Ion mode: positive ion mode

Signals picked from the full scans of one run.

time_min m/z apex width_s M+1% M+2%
11.07 113.964 3.3e1 4 - -
11.10 673.310 8.6e1 9 41 -
11.10 140.953 5.8e1 44 - -
11.11 101.009 9.0e1 448 - -
11.11 149.024 5.0e1 16 - -
11.14 673.303 8.2e1 13 - -
11.15 398.384 3.0e1 10 - -
11.17 125.967 4.2e1 28 - -
11.17 108.516 2.9e1 99 - -
11.18 142.994 4.3e1 3 - -
11.18 176.958 2.9e1 21 - -
11.19 705.307 4.4e1 20 - -
11.20 114.959 3.8e1 38 - -
11.20 243.885 9.2e1 36 25 51
11.20 478.296 6.8e1 16 - -
11.24 177.055 6.0e1 18 - -
11.24 408.267 5.5e1 16 - -
11.25 149.025 5.3e1 59 - -
11.25 178.992 3.3e1 23 - -
11.26 520.342 1.0e2 15 - -
11.26 186.982 7.0e1 20 - -
11.26 245.879 3.9e1 5 - -
11.28 397.383 7.3e1 14 - -
11.28 297.084 3.0e1 8 - -
11.29 673.297 8.1e1 6 - -
11.29 133.976 7.6e1 19 - -
11.29 133.933 3.7e1 33 - -
11.30 113.965 3.6e1 14 - -
11.30 521.347 3.4e1 13 - -
11.31 137.965 4.6e1 52 - -
11.34 673.310 5.9e1 15 - -
11.35 133.974 4.4e1 3 - -
11.36 457.175 7.0e1 5 - -
11.37 700.317 3.2e1 6 - -
11.37 101.967 7.6e1 243 - -
11.39 112.516 4.5e1 3 - -
11.39 113.016 3.8e1 5 - -
11.39 391.276 3.0e1 3 - -
11.41 599.417 3.1e1 16 - -
11.42 154.968 6.1e1 74 - -
